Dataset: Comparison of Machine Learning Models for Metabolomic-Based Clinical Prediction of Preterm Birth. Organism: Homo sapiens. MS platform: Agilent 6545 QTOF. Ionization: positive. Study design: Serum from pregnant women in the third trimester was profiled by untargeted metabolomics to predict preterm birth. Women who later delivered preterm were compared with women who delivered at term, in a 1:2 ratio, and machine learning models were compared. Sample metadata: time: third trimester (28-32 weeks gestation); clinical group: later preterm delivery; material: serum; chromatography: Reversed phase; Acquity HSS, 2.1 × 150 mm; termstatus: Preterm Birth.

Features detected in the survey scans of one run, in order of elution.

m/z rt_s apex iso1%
195.062 233 2.3e3 -
524.282 233 1.8e3 30
254.158 233 9.2e2 -
138.091 233 3.6e3 -
308.130 233 8.6e2 -
250.083 233 8.6e2 -
253.154 234 6.7e3 -
257.135 234 2.4e3 15
191.043 234 1.7e3 -
171.065 234 2.8e3 -
310.127 234 9.6e2 -
215.028 234 8.4e2 -
258.206 234 2.5e3 17
529.292 234 2.5e3 21
446.225 234 1.2e3 -
194.080 234 1.1e3 -
233.126 235 6.9e3 -
199.057 235 4.4e3 8
330.177 235 3.6e3 17
308.109 235 8.6e2 -
404.214 235 5.0e3 17
240.158 235 1.1e3 -
156.149 235 9.7e2 -
211.143 235 8.1e2 -
359.166 235 6.9e3 14
144.102 235 4.2e3 7
179.127 235 3.5e3 11
88.039 235 1.5e3 -
123.093 235 1.0e3 -
360.187 235 9.2e2 -
125.107 236 1.8e3 -
301.128 236 1.7e3 -
225.159 236 1.1e3 -
368.170 236 9.5e2 -
289.124 236 4.5e3 12
168.149 236 2.8e3 -
147.041 236 2.4e3 -
191.030 236 1.9e3 -
228.114 236 1.6e3 -
445.230 236 1.5e3 -
650.312 236 1.4e3 31
521.294 236 1.4e3 29
194.117 237 2.8e3 -
125.541 237 1.2e3 -
296.138 237 1.1e3 -
265.153 237 8.0e2 -
255.170 237 2.4e3 15
126.531 237 1.2e3 -
101.522 237 1.1e3 -
144.042 237 9.0e2 -
105.033 237 6.9e3 9
206.012 237 4.4e3 7
80.507 237 3.5e3 -
327.200 237 3.0e3 14
141.033 237 2.1e3 -
247.078 237 2.0e3 -
160.133 237 1.8e3 -
77.038 237 1.8e3 -
142.122 237 1.3e3 -
256.119 237 1.2e3 -
176.068 238 3.3e3 9
211.057 238 3.0e3 12
183.078 238 1.9e3 -
303.134 238 1.5e3 -
121.534 238 1.4e3 -
170.081 238 1.3e3 -
192.062 238 4.1e3 -
124.075 238 1.8e3 -
409.202 238 1.1e3 21
413.214 238 8.4e2 -
163.039 238 1.8e3 -
252.114 238 1.5e3 -
345.176 238 1.2e3 -
269.185 238 8.3e2 -
499.250 239 1.5e3 27
216.073 239 1.3e3 -
238.104 239 1.1e3 -
183.101 239 6.2e3 9
183.062 239 3.9e3 8
218.138 239 9.5e2 -
165.091 239 8.1e2 -
386.203 239 2.3e3 -
283.114 239 2.1e3 -
548.292 239 8.1e2 34
144.081 240 4.6e3 11
589.319 240 4.3e3 -
654.346 240 2.4e3 -
360.194 240 1.5e3 -
427.230 240 1.1e3 -
686.371 240 9.4e2 42
265.105 240 8.7e2 -
495.146 240 8.4e2 -
158.048 240 5.2e3 14
559.308 240 3.7e3 -
189.013 240 3.1e3 -
764.429 240 2.3e3 -
543.278 240 2.3e3 -
197.092 240 1.7e3 -
138.065 240 9.2e2 -
631.329 240 8.9e2 -
388.219 240 4.8e3 -
137.534 240 4.5e3 -
151.073 240 1.8e3 -
175.034 241 3.7e3 -
542.300 241 2.5e3 -
305.147 241 2.1e3 21
557.293 241 1.3e3 31
158.117 241 1.3e3 -
97.065 241 1.3e3 -
198.109 241 1.1e3 -
204.159 241 1.0e3 -
335.157 241 9.5e2 -
657.364 241 3.4e3 -
560.311 241 1.1e3 -
179.067 241 5.6e3 9
612.334 241 1.3e3 -
358.205 241 9.9e2 -
385.143 241 8.7e2 -
157.084 242 3.9e3 -
239.088 242 3.8e3 -
307.161 242 1.5e3 -
95.085 242 1.2e3 -
174.185 242 1.2e3 -
290.158 242 1.2e3 -
253.104 242 4.4e3 14
728.382 242 3.0e3 35
356.159 242 1.9e3 -
504.266 242 9.8e2 -
700.387 242 5.0e3 30
208.094 242 1.8e3 -
223.153 242 1.6e3 -
307.106 242 9.4e2 -
128.070 242 9.0e2 -
667.377 243 2.0e3 -
147.030 243 1.1e3 -
247.165 243 8.3e2 -
131.054 243 8.3e2 -
189.050 243 4.1e3 -
303.140 243 3.3e3 12
536.269 243 2.2e3 38
183.034 243 1.4e3 -
298.123 243 8.2e2 -
218.076 243 4.0e3 -
213.073 243 2.3e3 12
190.083 243 1.1e3 -
463.290 244 1.5e3 27
104.070 244 1.0e3 -
524.282 244 3.3e3 29
241.202 244 2.7e3 14
284.184 244 9.5e2 -
100.075 245 2.9e3 -
165.048 245 2.7e3 -
616.368 245 1.8e3 31
293.185 245 1.6e3 29
308.688 245 1.1e3 -
192.100 245 1.5e3 -
155.106 245 1.2e3 -
211.057 245 5.8e3 -
433.203 245 4.6e3 16
214.180 245 1.9e3 -
275.079 245 1.7e3 -
226.102 245 1.3e3 -
169.085 245 1.2e3 -
297.130 246 2.8e3 -
197.114 246 1.5e3 -
753.447 246 1.1e3 55
128.107 246 1.9e3 -
235.069 246 1.4e3 -
414.199 246 8.4e2 -
185.078 246 6.4e3 -
115.041 246 1.6e3 -
160.037 246 9.9e2 -
219.098 246 9.3e2 -
377.141 246 8.5e2 -
594.324 247 3.1e3 32
441.245 247 2.7e3 -
138.054 247 1.6e3 -
398.203 247 8.7e2 34
113.023 247 8.0e2 -
640.360 247 3.6e3 22
127.039 247 9.9e2 -
655.348 247 8.9e2 -
317.206 247 3.3e3 15
839.450 247 2.0e3 41
255.083 247 1.3e3 -
257.044 247 1.2e3 -
177.050 247 9.2e2 -
264.124 248 2.5e3 -
211.143 248 2.1e3 -
316.685 248 9.0e2 -
287.105 248 8.0e2 -
243.083 248 1.2e3 -
632.362 248 1.1e3 -
335.658 248 9.5e2 -
472.241 248 9.2e2 29
453.229 248 8.2e2 -
186.068 249 3.0e3 -
254.136 249 2.2e3 -
601.319 249 1.8e3 36
202.083 249 1.6e3 -
95.049 249 1.5e3 -
153.090 249 9.2e2 -
163.073 249 6.7e3 6
251.124 249 4.5e3 -
141.091 249 2.4e3 -
203.139 249 1.6e3 -
177.100 249 1.3e3 -
188.066 249 9.4e2 -
252.124 249 8.4e2 -
371.226 249 2.1e3 -
205.087 249 1.9e3 -
201.110 249 1.8e3 -
261.128 249 1.0e3 -
228.113 250 3.2e3 -
99.080 250 8.8e2 -
112.533 250 8.8e2 -
189.050 250 2.9e3 -
221.128 250 2.3e3 -
183.033 250 1.5e3 -
753.449 251 3.6e3 31
257.099 251 3.5e3 13
305.147 251 1.3e3 -
202.596 251 1.1e3 33
253.153 251 9.9e2 -
213.073 251 6.2e3 9
287.099 251 4.9e3 13
509.271 251 1.3e3 -
160.133 251 5.2e3 10
114.128 251 2.3e3 -
149.023 251 1.8e3 -
223.059 251 1.7e3 20
140.012 251 1.1e3 -
583.292 251 9.0e2 -
742.397 251 8.9e2 -
626.350 252 5.8e3 28
105.033 252 4.5e3 11
333.147 252 4.3e3 16
202.047 252 1.6e3 -
125.059 252 1.2e3 -
372.497 252 1.1e3 58
550.260 252 1.1e3 61
237.072 252 1.0e3 -
224.029 252 9.6e2 -
180.066 252 3.1e3 -
307.161 252 1.2e3 -
218.063 252 1.1e3 -
350.206 252 2.2e3 19
193.143 253 3.8e3 14
227.149 253 1.5e3 -
159.053 253 1.4e3 -
345.178 253 1.4e3 -
88.012 253 8.9e2 -
117.091 253 8.9e2 -
197.115 253 3.2e3 -
291.167 253 2.2e3 20
94.064 253 1.6e3 -
300.135 253 9.0e2 -
328.164 253 2.2e3 17
212.118 253 1.1e3 -
429.169 254 8.4e2 -
222.148 254 8.1e2 -
235.094 254 2.8e3 -
123.080 254 1.9e3 -
235.064 254 1.2e3 -
610.319 254 1.0e3 -
148.562 254 8.0e2 -
614.780 254 2.4e3 62
326.149 254 2.1e3 23
312.135 254 1.3e3 -
659.360 254 8.0e2 45
415.511 255 2.5e3 68
497.271 255 2.4e3 -
287.144 255 2.0e3 -
311.885 255 1.3e3 -
778.445 255 1.2e3 -
671.379 255 1.1e3 -
622.762 255 1.1e3 57
402.862 255 1.1e3 76
217.130 255 5.5e3 -
251.125 255 5.5e3 -
353.490 255 1.9e3 57
513.302 255 1.2e3 33
294.085 255 1.2e3 -
727.435 255 1.1e3 43
797.439 255 9.6e2 44
654.363 255 8.1e2 -
811.456 255 4.7e3 37
635.350 255 2.5e3 47
705.392 255 2.4e3 -
950.518 255 1.7e3 -
521.748 255 1.4e3 54
129.091 255 1.0e3 -
714.401 255 9.2e2 45
477.229 256 4.8e3 21
670.376 256 3.4e3 -
116.550 256 1.0e3 -
361.151 256 1.5e3 -
253.140 256 1.3e3 -
723.403 256 1.3e3 48
450.880 256 9.9e2 -
632.300 256 5.1e3 59
653.368 256 2.9e3 -
364.222 256 1.6e3 -
463.529 256 1.5e3 63
207.062 256 1.5e3 -
668.362 256 1.4e3 -
686.807 256 1.4e3 59
347.898 256 9.6e2 -
765.417 257 1.9e3 45
175.073 257 1.6e3 -
233.126 257 1.0e3 -
706.395 257 9.4e2 -
951.521 257 8.4e2 45
152.070 257 1.4e3 -
889.513 257 1.0e3 -
372.219 257 8.8e2 -
319.170 257 2.8e3 -
177.052 257 2.7e3 -
356.159 257 1.4e3 30
179.154 257 1.2e3 -
162.127 257 1.0e3 -
267.178 257 9.6e2 -
208.094 258 3.1e3 -
224.090 258 1.4e3 -
615.334 258 1.1e3 -
109.064 258 9.7e2 -
273.130 258 3.9e3 15
169.086 258 2.8e3 -
135.080 258 8.4e2 -
194.115 258 1.8e3 -
234.109 258 6.0e3 10
712.387 258 1.6e3 40
228.170 258 1.2e3 -
153.067 258 9.5e2 -
363.197 259 6.8e3 14
737.418 259 4.5e3 31
267.120 259 3.6e3 -
552.313 259 2.6e3 -
170.095 259 1.0e3 -
574.356 259 1.0e3 36
175.034 259 3.0e3 -
254.174 259 1.4e3 -
415.252 259 1.3e3 32
202.180 259 4.7e3 11
271.114 259 2.2e3 -
158.117 259 1.0e3 -
627.319 259 9.5e2 30
134.060 259 9.2e2 -
254.135 260 6.3e3 -
922.523 260 4.0e3 -
310.154 260 1.6e3 -
456.248 260 1.2e3 -
139.075 260 8.3e2 -
419.755 260 1.6e3 59
433.281 260 1.3e3 -
418.229 260 1.0e3 -
386.203 260 2.8e3 18
330.151 260 1.3e3 -
174.068 260 8.4e2 -
214.105 261 5.8e3 -
879.500 261 3.7e3 22
744.320 261 1.6e3 76
489.222 261 1.3e3 77
197.078 261 6.5e3 9
275.139 261 4.0e3 15
400.219 261 2.2e3 22
923.526 261 1.7e3 -
211.132 261 1.2e3 -
376.655 261 1.2e3 -
225.109 261 3.0e3 14
501.871 261 1.8e3 70
136.075 261 1.6e3 -
179.067 261 1.5e3 -
99.080 261 1.1e3 -
114.091 262 2.9e3 -
862.495 262 2.8e3 24
247.141 262 1.4e3 -
183.033 262 1.3e3 -
781.444 262 3.1e3 40
189.050 262 1.5e3 -
876.488 262 1.4e3 -
779.432 262 1.2e3 -
825.468 262 9.2e2 -
167.067 262 8.9e2 -
430.746 262 8.2e2 64
166.122 262 1.8e3 -
238.107 262 1.2e3 -
303.140 263 5.2e3 -
120.055 263 3.7e3 -
333.150 263 1.8e3 -
248.125 263 1.3e3 -
427.753 263 9.6e2 -
834.470 263 9.5e2 -
402.198 263 9.3e2 -
513.267 263 8.3e2 -
497.773 263 8.0e2 -
816.460 263 1.4e3 -
823.455 263 1.1e3 46
583.309 263 1.0e3 -
555.312 263 9.8e2 -
